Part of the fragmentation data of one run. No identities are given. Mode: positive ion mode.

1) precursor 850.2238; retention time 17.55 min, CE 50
(110.0714; 100), (228.4172; 46), (120.0807; 37), (95.3605; 36), (88.8651; 33).

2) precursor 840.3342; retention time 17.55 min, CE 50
(110.0715; 100), (228.4344; 42), (296.8252; 31), (499.7231; 29), (106.2083; 23).

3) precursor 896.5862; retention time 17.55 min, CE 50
(110.0712; 100), (120.0807; 42), (129.1022; 35), (424.8564; 21).

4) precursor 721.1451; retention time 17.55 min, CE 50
(110.0711; 100), (228.4349; 87), (294.1093; 73), (453.8196; 71).

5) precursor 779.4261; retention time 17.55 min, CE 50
(1287.0133; 100), (801.3480; 91).

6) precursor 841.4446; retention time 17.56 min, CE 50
(767.4477; 100), (507.7809; 92), (716.7161; 89).

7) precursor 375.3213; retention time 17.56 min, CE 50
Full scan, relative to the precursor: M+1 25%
(225.3358; 100), (70.8332; 95), (161.7252; 86), (270.9153; 86), (68.6327; 79), (141.0419; 73).

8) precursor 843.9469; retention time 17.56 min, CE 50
(110.0712; 100), (129.1024; 36), (120.0814; 22), (542.5270; 21).

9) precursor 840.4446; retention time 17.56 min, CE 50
(110.0712; 100), (129.1023; 35), (141.1525; 19), (120.0811; 18).

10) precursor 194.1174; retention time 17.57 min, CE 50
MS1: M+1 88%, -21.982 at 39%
(135.0439; 100), (194.1169; 76), (58.0651; 29), (107.0494; 23).

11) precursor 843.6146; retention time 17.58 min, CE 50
(110.0710; 100), (129.1030; 35), (143.0724; 18), (467.2505; 18), (518.8557; 18), (653.8023; 18), (563.7162; 17), (166.8551; 17), (120.0812; 16).

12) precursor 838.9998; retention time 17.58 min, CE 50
(803.6857; 100), (207.9218; 87), (130.3590; 74).

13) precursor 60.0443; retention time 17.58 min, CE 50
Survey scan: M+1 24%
(60.0443; 100), (43.0178; 38), (42.0337; 2).

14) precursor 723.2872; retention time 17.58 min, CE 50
(86.7977; 100), (155.0013; 99), (96.2662; 93), (104.0911; 93), (91.2713; 86), (200.0846; 85).

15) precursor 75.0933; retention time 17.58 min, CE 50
(47.0684; 100), (46.0650; 91), (67.1000; 23), (41.2705; 22), (67.1095; 20).

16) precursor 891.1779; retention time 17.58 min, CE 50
(654.3630; 100), (767.4443; 78), (436.8397; 69).

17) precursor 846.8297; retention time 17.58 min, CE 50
(110.0711; 100), (271.3952; 61), (396.6908; 57), (196.9393; 49), (168.7532; 47).

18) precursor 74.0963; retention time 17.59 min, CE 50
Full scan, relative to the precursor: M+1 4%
(74.0964; 100), (46.0650; 11).

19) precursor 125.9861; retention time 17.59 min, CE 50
(108.0442; 100), (106.1374; 57), (52.4566; 55), (45.8644; 54), (44.6627; 52), (100.2562; 48), (43.2214; 46), (93.2778; 45), (52.1558; 44).

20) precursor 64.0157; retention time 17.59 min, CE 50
(45.8572; 100), (41.8823; 98), (43.4835; 95).

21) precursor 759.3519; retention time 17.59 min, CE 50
(110.0714; 100), (86.0967; 55), (385.0587; 51), (84.0802; 47), (203.7981; 43).

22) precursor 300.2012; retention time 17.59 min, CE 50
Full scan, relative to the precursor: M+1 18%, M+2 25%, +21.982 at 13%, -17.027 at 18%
(159.8509; 100), (164.5374; 97), (97.3327; 92), (78.1399; 91), (107.8453; 87), (135.9983; 82).

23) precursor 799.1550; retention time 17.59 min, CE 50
(110.0713; 100), (84.0808; 77), (86.0963; 54), (608.6334; 49), (517.5201; 46), (378.2382; 38), (129.1025; 37).

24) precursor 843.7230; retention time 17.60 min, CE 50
(110.0715; 100), (129.1030; 40), (120.0806; 29), (120.1521; 23).

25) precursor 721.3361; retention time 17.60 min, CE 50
(110.0708; 100), (89.7638; 100), (228.4314; 96), (101.3618; 91), (205.1564; 86).

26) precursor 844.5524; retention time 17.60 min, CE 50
(110.0714; 100), (129.1019; 51), (100.0788; 42), (380.0900; 34), (169.8670; 33).

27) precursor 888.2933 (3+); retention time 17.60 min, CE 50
(218.5802; 100), (356.4071; 94).

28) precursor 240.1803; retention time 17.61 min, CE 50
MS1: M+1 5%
(94.3371; 100), (192.9430; 89), (102.3059; 86), (66.2341; 86), (108.2345; 84), (120.3085; 81), (219.0903; 78), (69.2221; 78).

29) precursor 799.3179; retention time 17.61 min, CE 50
(110.0715; 100), (184.2181; 42), (605.0542; 37), (574.1116; 36), (86.0962; 35).

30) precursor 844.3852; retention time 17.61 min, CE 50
(110.0712; 100), (147.0387; 61), (500.4752; 48), (613.1379; 46).

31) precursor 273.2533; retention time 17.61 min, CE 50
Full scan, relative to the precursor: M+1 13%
(228.4309; 100), (191.4717; 58), (120.6697; 57), (137.4465; 57), (135.3602; 55), (52.8831; 53), (140.9157; 49), (160.6943; 46).

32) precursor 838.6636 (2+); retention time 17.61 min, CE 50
(397.4149; 100), (931.5352; 91), (284.3574; 89), (750.2081; 86).

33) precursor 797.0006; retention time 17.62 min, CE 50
(518.5593; 100).

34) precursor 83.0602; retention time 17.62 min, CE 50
(42.0338; 100), (83.0602; 29).

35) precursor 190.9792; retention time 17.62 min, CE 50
(105.9630; 100), (73.8754; 46), (87.8488; 39), (64.1801; 38), (94.6706; 37), (73.0478; 36).

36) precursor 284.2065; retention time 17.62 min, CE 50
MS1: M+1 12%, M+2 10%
(52.5120; 100), (51.0941; 95), (61.0267; 92), (56.3025; 90), (89.0600; 89).

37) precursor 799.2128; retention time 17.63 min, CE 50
(126.0660; 100), (110.0712; 90), (696.0432; 83), (217.8432; 82), (441.3088; 76), (759.0965; 75).

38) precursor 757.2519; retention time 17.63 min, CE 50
(110.0715; 100), (84.0806; 66), (86.0960; 50), (353.9819; 31), (308.8116; 30).

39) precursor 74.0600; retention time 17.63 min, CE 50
(46.0650; 100), (74.0598; 6).

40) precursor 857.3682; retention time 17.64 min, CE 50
(4916.6133; 100), (1111.4752; 70), (1938.1387; 67), (1122.2189; 66).

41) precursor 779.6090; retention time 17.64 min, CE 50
(5155.9409; 100), (4694.9150; 92), (927.6276; 72), (913.7787; 66).

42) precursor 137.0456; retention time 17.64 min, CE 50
(137.0457; 100).

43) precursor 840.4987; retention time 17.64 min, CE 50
(110.0710; 100), (94.1807; 85), (169.4949; 60), (154.7290; 56), (88.7319; 53), (93.2126; 53), (202.7652; 53).

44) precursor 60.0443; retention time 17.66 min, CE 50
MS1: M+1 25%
(60.0443; 100), (43.0178; 37), (42.0336; 3).

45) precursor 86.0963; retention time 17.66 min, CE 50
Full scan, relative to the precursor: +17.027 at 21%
(86.0966; 100), (44.3027; 34).

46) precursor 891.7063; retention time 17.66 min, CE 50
(517.1070; 100), (247.0796; 97), (751.9616; 93), (335.9316; 86), (110.0900; 84).

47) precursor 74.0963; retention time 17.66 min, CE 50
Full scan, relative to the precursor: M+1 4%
(74.0964; 100), (46.0651; 11).

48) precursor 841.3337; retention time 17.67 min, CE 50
(2553.2791; 100), (2442.6360; 97).

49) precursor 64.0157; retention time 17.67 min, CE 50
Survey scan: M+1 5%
(48.2159; 100), (53.3401; 77).

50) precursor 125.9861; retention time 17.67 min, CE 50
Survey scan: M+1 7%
(108.0444; 100), (84.2038; 38), (89.9095; 38), (41.7996; 38), (45.3593; 37), (43.6922; 36), (63.3615; 35), (41.2921; 35), (49.5696; 34).

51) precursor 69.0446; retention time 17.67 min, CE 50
(69.0446; 100), (52.2653; 15).

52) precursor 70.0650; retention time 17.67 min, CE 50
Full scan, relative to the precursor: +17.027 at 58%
(70.0649; 100), (67.0099; 15).

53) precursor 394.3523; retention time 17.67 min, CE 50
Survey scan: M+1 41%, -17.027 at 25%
(86.7555; 100), (59.7283; 94), (116.1803; 94), (87.6552; 88), (99.3912; 87), (80.0436; 85), (115.7755; 85), (165.5653; 84), (129.3920; 83).

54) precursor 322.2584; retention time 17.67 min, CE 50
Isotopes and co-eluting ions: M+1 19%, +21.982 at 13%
(180.2606; 100), (74.8062; 78), (211.9177; 78), (313.3687; 77), (122.6375; 72), (119.2891; 68).

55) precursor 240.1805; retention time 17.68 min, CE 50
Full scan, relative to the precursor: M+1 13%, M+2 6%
(196.8364; 100), (174.8824; 93), (191.2190; 86), (223.9528; 83).

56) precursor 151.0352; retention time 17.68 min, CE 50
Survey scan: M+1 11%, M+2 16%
(45.0334; 100), (82.0139; 61), (128.0193; 60), (69.5813; 39), (41.2244; 36), (103.8454; 34).

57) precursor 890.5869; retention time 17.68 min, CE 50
(1193.6516; 100), (1072.2440; 86).

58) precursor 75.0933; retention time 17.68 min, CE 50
(46.0650; 100), (47.0684; 91), (62.3852; 23), (42.6407; 21), (40.0166; 20), (60.7523; 17).

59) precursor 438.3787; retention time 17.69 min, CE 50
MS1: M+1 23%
(385.1930; 100), (250.6197; 95), (145.1579; 93), (111.6464; 91), (71.6119; 90), (141.4476; 90), (102.0389; 81).

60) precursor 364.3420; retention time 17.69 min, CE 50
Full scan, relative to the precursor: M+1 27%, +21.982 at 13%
(216.0403; 100), (104.0682; 95), (53.3155; 89), (57.6376; 86), (184.3565; 86), (83.1427; 85), (107.0021; 83).

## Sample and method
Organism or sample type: Homo sapiens (uninfected)
Mass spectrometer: Thermo Orbitrap Exploris 240
Sample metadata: treatment: vehicle (DMSO); time: 12 h; material: red blood cells; health: uninfected; chromatography: HILIC; Atlantis Premier BEH Z-HILIC (100 x 2.1mm, 1.7um)
Project: A Metabolite-Based Resistance Mechanism Against Malaria
Accession: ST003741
